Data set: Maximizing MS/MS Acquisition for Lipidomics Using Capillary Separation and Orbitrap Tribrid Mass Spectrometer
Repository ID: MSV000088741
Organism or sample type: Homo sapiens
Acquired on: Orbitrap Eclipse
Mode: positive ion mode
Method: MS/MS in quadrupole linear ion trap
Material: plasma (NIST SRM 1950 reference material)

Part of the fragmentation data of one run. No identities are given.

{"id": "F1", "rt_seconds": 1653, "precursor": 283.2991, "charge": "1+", "ions": [[142.0461,100],[88.0130,36],[54.9271,11]]}

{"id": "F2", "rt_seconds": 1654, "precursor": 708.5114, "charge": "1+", "ions": [[663.5131,100],[584.6171,98],[607.4321,73],[184.0670,47],[551.3130,45],[495.3480,28],[185.0680,25],[146.8960,12],[544.7870,7],[562.6291,7],[664.3840,5],[585.3921,5],[185.9691,5],[608.0101,4]]}

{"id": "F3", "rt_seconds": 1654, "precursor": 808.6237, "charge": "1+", "ions": [[184.1360,100],[625.5440,25],[749.5900,11],[808.6171,11],[147.0070,11],[603.6650,8]]}

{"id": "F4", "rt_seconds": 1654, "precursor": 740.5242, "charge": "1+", "ions": [[184.0921,100],[185.0771,32],[363.3510,22],[599.5330,20],[681.5800,18],[186.2071,7],[313.3390,7],[86.0480,7],[146.9951,7],[378.3430,5],[95.0640,4],[337.2140,4]]}

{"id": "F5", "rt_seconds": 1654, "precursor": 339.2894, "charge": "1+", "ions": [[83.0171,100],[56.9261,90],[69.0181,82],[97.0480,76],[95.0450,60],[283.0990,46],[80.9790,45],[71.0650,44],[304.3630,38],[111.1240,37],[135.0441,37],[109.1410,35],[121.0470,33],[67.0681,31],[54.9210,29],[322.3570,27],[85.1150,24],[149.0640,23]]}

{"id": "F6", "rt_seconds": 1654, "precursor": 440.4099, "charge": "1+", "ions": [[384.1731,100],[328.0970,50],[327.1830,19],[383.1710,16],[290.1690,10],[346.2050,8],[289.1580,8],[126.0391,6],[340.2940,4]]}

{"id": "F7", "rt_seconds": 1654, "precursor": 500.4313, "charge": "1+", "ions": [[73.9690,100],[444.3310,11],[185.0460,7],[58.9370,7],[358.8550,6],[224.9340,5]]}

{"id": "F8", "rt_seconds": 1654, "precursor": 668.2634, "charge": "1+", "ions": [[355.0060,100],[298.9960,56],[223.1010,47],[369.1430,39],[371.0620,31],[166.9991,26],[149.0320,24],[284.8781,23],[358.9261,20],[224.9220,14],[612.4720,14],[429.0620,13],[72.9140,10],[221.0901,10],[556.3301,10],[295.0080,8],[239.1121,7],[281.2300,7]]}

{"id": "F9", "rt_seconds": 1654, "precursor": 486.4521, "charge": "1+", "ions": [[60.0520,100],[123.0990,28],[374.7580,21],[269.9641,20],[85.0180,19],[101.0530,17],[80.9841,12],[419.9940,12],[316.0930,11],[468.2490,11],[254.9870,11],[286.1530,10],[101.9880,9],[430.2950,9],[358.7411,8],[360.3801,7],[398.9081,7],[429.2490,7]]}

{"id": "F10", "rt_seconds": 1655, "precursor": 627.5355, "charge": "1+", "ions": [[341.3410,100],[95.0721,56],[81.1121,37],[109.0710,33],[97.0261,28],[71.0890,28],[66.9950,26],[121.0570,24],[93.0991,23],[107.1011,21],[85.0860,20],[123.0710,18],[83.0461,18],[265.2361,17],[69.0910,13],[342.3200,13],[91.0880,12],[133.1140,11]]}

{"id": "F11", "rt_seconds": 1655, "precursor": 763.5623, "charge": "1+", "ions": [[184.1001,100],[185.0670,32],[186.1350,21],[86.1070,5]]}

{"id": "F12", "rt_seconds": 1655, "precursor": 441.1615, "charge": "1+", "ions": [[385.2250,100],[98.9781,87],[384.1300,33],[329.1610,28],[159.1221,23],[328.1510,16],[352.2331,16],[351.8800,14],[381.3210,12],[180.9620,10],[290.0180,9],[347.1931,8],[315.1821,7],[95.0940,7],[265.1970,7],[199.1530,7],[290.9030,6],[83.0450,6]]}
